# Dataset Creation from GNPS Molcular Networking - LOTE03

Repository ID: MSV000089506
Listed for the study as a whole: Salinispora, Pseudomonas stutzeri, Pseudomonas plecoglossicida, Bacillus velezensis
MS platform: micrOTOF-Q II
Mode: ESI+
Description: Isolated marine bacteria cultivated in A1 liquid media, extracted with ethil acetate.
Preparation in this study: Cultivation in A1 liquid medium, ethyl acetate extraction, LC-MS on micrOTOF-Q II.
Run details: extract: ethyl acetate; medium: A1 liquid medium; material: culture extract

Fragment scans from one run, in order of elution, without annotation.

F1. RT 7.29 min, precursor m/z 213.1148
100.071(2%)|113.039(3%)|115.052(100%)|116.055(12%)|140.049(10%)|141.057(3%)|167.060(3%)|195.091(6%)

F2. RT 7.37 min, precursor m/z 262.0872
86.053(2%)|91.048(5%)|95.056(2%)|98.041(6%)|103.051(61%)|104.056(8%)|105.065(6%)|114.052(15%)|115.051(3%)|120.078(100%)|121.077(9%)|126.039(4%)|131.056(3%)|260.087(6%)

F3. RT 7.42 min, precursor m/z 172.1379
91.051(9%)|92.049(2%)|93.069(6%)|94.068(3%)|95.079(20%)|97.063(23%)|100.070(11%)|105.080(3%)|107.083(6%)|109.100(100%)|110.103(9%)|111.111(4%)|112.019(3%)|113.028(3%)|114.101(2%)|121.094(3%)|138.138(2%)|139.114(5%)

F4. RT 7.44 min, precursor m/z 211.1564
97.057(9%)|98.052(39%)|100.069(5%)|109.084(9%)|110.059(7%)|112.025(6%)|113.067(6%)|114.088(100%)|115.054(14%)|125.065(8%)|127.082(6%)|137.070(7%)|138.127(26%)|139.129(6%)|153.065(5%)|154.073(18%)|155.156(11%)|183.146(13%)

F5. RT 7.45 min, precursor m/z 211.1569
94.062(6%)|97.066(20%)|98.051(66%)|100.068(7%)|107.054(7%)|108.087(13%)|109.082(7%)|113.067(7%)|114.089(100%)|115.052(15%)|127.084(7%)|133.099(6%)|138.122(29%)|153.072(10%)|154.073(21%)|155.075(7%)|155.155(8%)|183.151(13%)

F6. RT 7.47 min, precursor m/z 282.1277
91.048(16%)|103.050(12%)|105.078(8%)|115.053(8%)|118.067(12%)|130.064(13%)|131.051(14%)|146.061(6%)|169.073(6%)|254.122(8%)|262.092(100%)|263.087(39%)|264.091(8%)|265.135(27%)|266.106(26%)|267.099(10%)|280.130(61%)|282.130(40%)

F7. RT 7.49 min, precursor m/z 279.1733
92.023(6%)|98.060(9%)|103.054(10%)|106.054(10%)|113.031(8%)|120.044(9%)|121.049(6%)|122.085(4%)|130.060(5%)|136.059(7%)|142.060(4%)|148.063(8%)|197.099(4%)|260.091(12%)|261.102(5%)|262.091(100%)|263.103(14%)|277.197(6%)

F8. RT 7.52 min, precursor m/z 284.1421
91.043(7%)|92.052(5%)|104.045(7%)|105.062(22%)|106.059(33%)|107.048(9%)|108.050(8%)|109.095(11%)|116.064(9%)|130.054(6%)|134.059(19%)|264.073(8%)|266.107(6%)|267.102(24%)|268.113(7%)|270.070(6%)|282.103(5%)|284.143(100%)

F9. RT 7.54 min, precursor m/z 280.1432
97.065(14%)|103.050(27%)|107.037(28%)|109.069(12%)|110.048(14%)|113.028(14%)|116.067(13%)|120.076(51%)|121.045(15%)|123.061(43%)|124.068(12%)|143.048(12%)|148.061(28%)|196.067(19%)|262.104(100%)|263.105(33%)|264.113(22%)|278.119(27%)

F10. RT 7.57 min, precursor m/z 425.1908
124.072(9%)|134.061(10%)|265.112(14%)|278.147(7%)|291.241(7%)|295.131(100%)|296.123(10%)|299.109(7%)|310.100(6%)|361.175(46%)|361.313(7%)|362.191(11%)|363.161(8%)|392.141(7%)|406.171(7%)|407.164(25%)|409.146(12%)|423.247(13%)

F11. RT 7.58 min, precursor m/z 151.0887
91.046(42%)|92.048(8%)|104.044(4%)|105.037(6%)|106.062(100%)|107.062(10%)|116.047(56%)|117.052(4%)|132.040(3%)|134.058(82%)|135.061(16%)

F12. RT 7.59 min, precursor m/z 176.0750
89.030(18%)|91.045(21%)|93.053(18%)|100.081(11%)|102.043(15%)|103.045(28%)|104.048(61%)|106.056(16%)|113.040(13%)|115.047(51%)|116.049(21%)|117.050(100%)|118.055(19%)|130.062(32%)|132.071(44%)|142.052(13%)|148.085(13%)|160.070(27%)

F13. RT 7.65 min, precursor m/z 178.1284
90.037(12%)|91.044(76%)|103.050(22%)|104.044(45%)|107.044(20%)|108.047(13%)|109.056(56%)|110.049(19%)|115.053(66%)|116.053(11%)|117.061(100%)|118.053(15%)|122.059(28%)|126.061(10%)|131.065(9%)|132.040(10%)|145.054(11%)|155.059(11%)

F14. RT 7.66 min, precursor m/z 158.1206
91.054(36%)|95.079(100%)|96.076(21%)|98.091(32%)|99.073(63%)|113.089(15%)|122.876(9%)|125.107(11%)|131.947(20%)

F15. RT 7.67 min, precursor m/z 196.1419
91.036(27%)|92.040(3%)|103.050(8%)|104.045(39%)|105.049(7%)|108.040(8%)|109.051(100%)|110.057(13%)|117.054(16%)|118.060(8%)|121.064(3%)|122.057(46%)|123.059(14%)|126.052(8%)|134.052(5%)|136.076(13%)|178.123(15%)|179.128(3%)

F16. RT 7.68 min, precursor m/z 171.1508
89.029(23%)|91.050(27%)|92.054(21%)|95.073(22%)|103.037(19%)|108.087(19%)|109.099(100%)|110.102(39%)|111.078(6%)|123.073(13%)

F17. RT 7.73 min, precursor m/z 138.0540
90.670(4%)|91.046(100%)|92.050(24%)|92.531(5%)|102.323(4%)|112.345(3%)|116.521(3%)|120.040(23%)

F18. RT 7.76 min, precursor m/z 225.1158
97.061(10%)|103.050(6%)|109.053(6%)|114.089(100%)|115.052(15%)|116.047(11%)|117.054(52%)|128.056(23%)|129.062(10%)|130.063(21%)|152.062(14%)|154.067(30%)|155.068(15%)|167.075(6%)|168.082(7%)|181.083(12%)|182.089(9%)|225.113(10%)

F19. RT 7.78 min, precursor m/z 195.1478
91.047(90%)|95.073(21%)|96.038(21%)|97.031(26%)|103.050(35%)|105.063(42%)|106.065(24%)|107.048(100%)|109.052(93%)|110.065(56%)|113.021(19%)|117.066(20%)|120.046(23%)|121.056(65%)|122.055(78%)|135.046(22%)|136.076(20%)|179.144(29%)

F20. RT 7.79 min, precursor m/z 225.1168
89.031(14%)|103.051(12%)|114.087(32%)|115.051(32%)|116.049(19%)|117.055(100%)|128.059(41%)|129.062(20%)|130.064(46%)|152.061(28%)|153.067(13%)|154.065(73%)|155.068(34%)|167.075(14%)|168.082(15%)|181.080(27%)|182.086(18%)|225.114(24%)

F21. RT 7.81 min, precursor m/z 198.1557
91.037(32%)|93.062(32%)|95.080(29%)|96.080(17%)|100.076(31%)|105.061(18%)|107.076(65%)|108.078(19%)|109.003(16%)|109.070(100%)|113.043(17%)|115.055(17%)|126.126(19%)|128.100(16%)|134.076(17%)|135.112(17%)|139.107(36%)|170.801(17%)

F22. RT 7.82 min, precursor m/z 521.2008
267.078(14%)|284.145(29%)|292.167(18%)|294.164(15%)|300.125(15%)|308.114(15%)|311.076(70%)|312.144(21%)|313.122(14%)|314.096(15%)|318.128(12%)|327.082(12%)|329.076(69%)|352.098(27%)|404.118(15%)|493.209(100%)|494.205(20%)|519.157(12%)

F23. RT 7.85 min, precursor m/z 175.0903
91.049(3%)|100.070(3%)|102.036(11%)|103.050(83%)|104.046(14%)|106.061(3%)|107.081(6%)|113.032(6%)|114.115(3%)|117.057(12%)|118.048(4%)|128.041(15%)|129.047(4%)|130.066(100%)|131.066(12%)|133.055(4%)|144.102(3%)|148.077(5%)

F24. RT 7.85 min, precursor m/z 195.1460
91.048(82%)|92.049(13%)|93.063(50%)|95.080(100%)|96.079(13%)|103.049(9%)|104.049(11%)|105.067(53%)|106.067(18%)|107.085(85%)|108.085(20%)|109.049(12%)|110.065(8%)|115.053(12%)|119.076(8%)|133.098(9%)|135.115(31%)|149.129(11%)

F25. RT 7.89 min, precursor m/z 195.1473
91.047(100%)|93.064(49%)|94.064(9%)|95.081(61%)|96.076(35%)|98.055(15%)|103.047(17%)|104.047(12%)|105.066(51%)|107.083(64%)|108.040(10%)|108.096(9%)|115.054(14%)|117.066(9%)|119.076(9%)|121.093(17%)|122.063(13%)|135.113(29%)

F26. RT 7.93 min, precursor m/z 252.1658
91.047(100%)|92.053(52%)|97.036(36%)|98.059(34%)|102.021(37%)|103.047(28%)|104.043(34%)|105.021(47%)|106.073(39%)|114.081(48%)|115.087(50%)|116.100(84%)|117.071(36%)|118.955(29%)|119.061(66%)|120.070(37%)|129.055(32%)|146.063(91%)

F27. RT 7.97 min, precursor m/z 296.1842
102.029(3%)|103.053(6%)|109.065(4%)|112.125(4%)|118.062(16%)|120.125(3%)|133.091(4%)|176.115(3%)|229.190(3%)|253.084(4%)|268.130(4%)|277.133(4%)|278.129(9%)|279.095(6%)|280.120(4%)|281.094(7%)|294.133(8%)|296.182(100%)

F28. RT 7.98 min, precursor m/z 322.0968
98.063(17%)|103.050(19%)|107.075(16%)|114.088(32%)|116.039(13%)|142.068(15%)|258.166(13%)|268.059(65%)|278.064(11%)|278.138(14%)|286.067(100%)|287.083(13%)|289.115(12%)|292.076(20%)|304.097(54%)|305.127(18%)|320.138(19%)|320.228(14%)

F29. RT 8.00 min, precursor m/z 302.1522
115.036(8%)|117.052(8%)|130.068(39%)|132.040(11%)|147.065(9%)|256.134(13%)|261.100(10%)|267.117(9%)|268.121(14%)|274.162(11%)|282.124(27%)|283.109(16%)|283.224(17%)|284.139(100%)|285.136(35%)|286.117(11%)|287.139(8%)|300.130(42%)

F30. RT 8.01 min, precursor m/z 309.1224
91.049(38%)|100.072(26%)|103.043(17%)|105.081(17%)|106.993(21%)|116.046(17%)|117.067(19%)|118.039(15%)|120.068(18%)|121.053(20%)|130.063(81%)|131.070(21%)|275.205(66%)|281.083(28%)|291.102(38%)|293.111(100%)|293.217(26%)|307.117(22%)

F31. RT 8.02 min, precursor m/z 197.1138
89.024(33%)|91.052(100%)|94.033(37%)|95.080(93%)|97.066(32%)|98.055(90%)|105.060(30%)|106.070(34%)|107.089(52%)|108.046(54%)|109.088(66%)|112.034(34%)|115.048(64%)|117.053(30%)|123.078(50%)|129.043(29%)|140.046(28%)|181.082(46%)

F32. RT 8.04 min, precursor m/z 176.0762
91.047(6%)|92.042(5%)|100.062(4%)|102.036(10%)|103.078(8%)|105.056(5%)|112.012(8%)|114.121(5%)|119.060(4%)|120.042(100%)|121.038(12%)|122.037(4%)|128.072(4%)|130.063(20%)|131.062(6%)|132.072(5%)|158.037(5%)|176.074(5%)

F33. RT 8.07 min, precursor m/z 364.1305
91.047(7%)|111.077(7%)|123.082(6%)|255.086(6%)|257.091(5%)|275.094(8%)|283.097(6%)|285.105(6%)|286.115(5%)|300.103(7%)|317.073(6%)|317.197(5%)|327.165(7%)|329.110(11%)|346.132(15%)|347.156(10%)|362.152(16%)|364.133(100%)

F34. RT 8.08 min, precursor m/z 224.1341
91.045(100%)|93.057(25%)|103.048(92%)|104.050(38%)|105.038(57%)|107.056(39%)|108.076(30%)|109.053(54%)|115.054(82%)|116.051(44%)|117.061(67%)|123.046(89%)|128.063(47%)|130.060(39%)|133.084(31%)|154.064(66%)|182.065(27%)|183.099(28%)

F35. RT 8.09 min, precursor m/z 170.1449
91.061(29%)|93.080(34%)|97.003(25%)|97.062(16%)|98.004(24%)|99.072(32%)|107.075(83%)|109.116(25%)|111.081(100%)|112.083(20%)|117.095(5%)|123.085(18%)|123.117(23%)|126.089(29%)

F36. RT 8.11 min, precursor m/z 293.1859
91.048(10%)|106.060(3%)|107.045(3%)|109.091(3%)|112.031(4%)|116.053(4%)|120.055(4%)|121.009(4%)|121.056(3%)|123.060(6%)|146.013(3%)|158.116(6%)|273.153(3%)|275.182(6%)|276.162(3%)|277.089(7%)|291.149(5%)|293.184(100%)

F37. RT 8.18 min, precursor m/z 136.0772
91.044(100%)|92.054(11%)|93.059(10%)|101.094(4%)|104.042(12%)|118.059(13%)|123.071(10%)

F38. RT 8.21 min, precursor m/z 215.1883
91.051(11%)|93.064(28%)|95.080(43%)|97.061(65%)|98.068(7%)|100.072(100%)|105.066(8%)|107.085(53%)|109.099(29%)|111.109(66%)|112.114(11%)|114.090(70%)|115.087(9%)|128.123(7%)|135.116(97%)|136.116(12%)|153.129(50%)|170.156(35%)

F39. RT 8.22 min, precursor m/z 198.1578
91.041(49%)|92.042(24%)|93.062(99%)|94.065(28%)|95.083(100%)|96.070(22%)|100.076(63%)|102.040(29%)|103.052(26%)|107.085(45%)|109.070(31%)|109.105(36%)|111.115(40%)|114.109(43%)|116.060(24%)|124.026(26%)|128.153(24%)|135.110(23%)

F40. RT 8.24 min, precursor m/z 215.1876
91.046(20%)|93.064(26%)|95.080(51%)|96.083(12%)|97.059(100%)|100.070(81%)|107.083(71%)|109.098(39%)|111.106(72%)|114.089(63%)|115.091(8%)|128.134(14%)|135.115(94%)|136.121(10%)|153.126(62%)|154.128(9%)|170.156(37%)|171.160(7%)

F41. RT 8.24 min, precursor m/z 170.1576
92.046(23%)|93.058(27%)|95.079(23%)|97.064(51%)|98.058(25%)|100.072(100%)|109.094(4%)|111.078(21%)

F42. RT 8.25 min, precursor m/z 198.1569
91.050(31%)|92.047(42%)|93.066(25%)|94.055(4%)|95.069(37%)|97.059(100%)|98.089(21%)|100.070(36%)|106.061(27%)|107.090(41%)|109.040(23%)|109.092(50%)|110.101(18%)|111.095(71%)|114.086(14%)|135.113(17%)|135.896(13%)

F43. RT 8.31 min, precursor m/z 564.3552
120.048(8%)|273.082(8%)|289.116(10%)|301.084(10%)|316.111(67%)|317.110(14%)|334.119(100%)|335.122(54%)|348.134(10%)|349.110(18%)|350.149(16%)|351.160(15%)|352.134(16%)|356.074(9%)|419.115(19%)|547.340(37%)|562.201(8%)|564.363(9%)

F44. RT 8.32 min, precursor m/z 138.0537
91.051(14%)|92.047(71%)|98.934(2%)|120.040(100%)|120.858(2%)|121.046(10%)

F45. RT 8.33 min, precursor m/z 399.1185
277.105(8%)|282.123(31%)|285.121(23%)|286.121(14%)|298.120(8%)|302.037(8%)|303.137(100%)|304.150(14%)|325.047(12%)|326.142(29%)|327.132(10%)|347.106(9%)|355.164(8%)|357.104(9%)|380.117(7%)|381.168(16%)|382.148(11%)|397.213(15%)

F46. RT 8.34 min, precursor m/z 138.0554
91.039(6%)|91.971(2%)|92.043(51%)|93.047(15%)|96.080(2%)|109.055(3%)|110.061(5%)|120.041(100%)|121.050(17%)

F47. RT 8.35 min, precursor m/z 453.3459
91.048(1%)|98.057(1%)|100.107(11%)|103.049(1%)|105.065(1%)|107.080(1%)|111.043(2%)|115.038(2%)|120.078(6%)|125.057(1%)|133.102(1%)|151.112(1%)|154.077(2%)|245.125(1%)|336.224(1%)|435.331(25%)|436.336(5%)|453.344(100%)

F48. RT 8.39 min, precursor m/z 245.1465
91.049(9%)|95.078(4%)|97.055(3%)|98.052(21%)|103.051(78%)|104.059(6%)|105.067(7%)|112.021(7%)|115.051(3%)|118.060(3%)|119.069(3%)|120.078(100%)|121.081(10%)|125.067(7%)|131.051(4%)|137.067(5%)|153.065(5%)|154.077(14%)

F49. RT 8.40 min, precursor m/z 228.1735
91.048(16%)|93.063(6%)|95.078(16%)|97.062(7%)|100.069(5%)|103.050(5%)|105.066(23%)|107.084(13%)|109.091(8%)|113.058(6%)|114.089(24%)|115.038(18%)|116.104(100%)|117.071(4%)|123.113(8%)|125.056(8%)|133.098(18%)|151.114(22%)

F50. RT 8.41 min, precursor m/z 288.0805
91.046(13%)|104.020(55%)|105.061(15%)|106.039(10%)|107.042(11%)|108.050(13%)|120.041(34%)|125.069(100%)|130.061(24%)|131.031(47%)|132.037(19%)|133.058(12%)|146.087(12%)|195.079(29%)|204.050(11%)|269.123(64%)|271.129(11%)|272.118(10%)

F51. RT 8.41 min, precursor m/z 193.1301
91.050(100%)|96.067(23%)|98.055(33%)|105.061(50%)|106.065(37%)|107.070(33%)|109.070(69%)|110.036(23%)|115.036(29%)|116.101(20%)|119.078(39%)|121.074(21%)|122.057(100%)|123.043(23%)|124.085(36%)|125.077(48%)|131.072(28%)|149.113(33%)

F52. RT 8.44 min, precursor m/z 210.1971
91.048(37%)|93.063(18%)|95.079(100%)|96.081(9%)|98.056(13%)|100.070(8%)|105.068(17%)|107.086(14%)|109.100(35%)|110.056(5%)|114.089(11%)|117.053(5%)|119.082(5%)|128.045(7%)|133.100(7%)|135.106(8%)|138.118(5%)|146.060(19%)

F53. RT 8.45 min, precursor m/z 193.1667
91.045(52%)|94.056(16%)|95.082(85%)|103.044(28%)|105.062(88%)|107.073(90%)|109.094(100%)|111.079(44%)|116.929(15%)|117.059(30%)|118.056(16%)|119.844(5%)|124.067(25%)|125.061(48%)|133.088(32%)|133.138(28%)|136.099(28%)|150.180(15%)

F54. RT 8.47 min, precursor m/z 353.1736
94.040(11%)|105.074(21%)|108.050(17%)|116.105(11%)|117.068(22%)|118.058(20%)|119.074(10%)|120.042(82%)|121.048(31%)|130.060(74%)|131.073(9%)|144.079(31%)|164.091(100%)|325.130(10%)|334.149(16%)|335.124(22%)|336.138(12%)|337.204(12%)

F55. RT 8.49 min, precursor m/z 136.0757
91.050(29%)|92.049(29%)|93.074(6%)|110.049(4%)|120.042(100%)|122.042(5%)|122.833(2%)

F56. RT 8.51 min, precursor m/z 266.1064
91.053(2%)|95.004(2%)|105.060(4%)|107.040(14%)|108.051(6%)|109.050(12%)|116.107(2%)|120.042(2%)|124.999(2%)|129.060(1%)|134.045(23%)|135.050(4%)|149.993(2%)|182.054(3%)|231.066(1%)|248.089(7%)|249.095(2%)|266.105(100%)

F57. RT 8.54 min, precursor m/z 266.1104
91.049(6%)|96.980(5%)|98.051(5%)|103.048(8%)|105.055(10%)|106.058(16%)|107.034(100%)|108.044(16%)|109.049(44%)|119.031(15%)|120.040(6%)|134.044(98%)|135.050(9%)|150.007(12%)|152.058(9%)|182.052(20%)|248.102(17%)|264.178(6%)

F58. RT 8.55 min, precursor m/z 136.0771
91.043(100%)|92.047(45%)|120.042(86%)|122.094(4%)

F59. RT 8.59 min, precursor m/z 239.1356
94.059(21%)|106.061(11%)|108.076(16%)|115.050(29%)|116.048(23%)|117.055(100%)|118.061(18%)|122.057(26%)|123.064(19%)|128.058(25%)|129.061(13%)|130.064(48%)|152.059(12%)|154.067(35%)|155.069(16%)|167.075(16%)|168.084(20%)|195.096(16%)

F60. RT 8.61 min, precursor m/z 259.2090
91.050(31%)|93.062(15%)|95.080(100%)|96.083(16%)|97.057(18%)|100.072(17%)|105.068(53%)|106.069(21%)|107.081(23%)|109.096(22%)|111.077(11%)|114.091(11%)|117.063(15%)|119.082(24%)|121.097(20%)|133.097(14%)|135.117(10%)|137.132(23%)
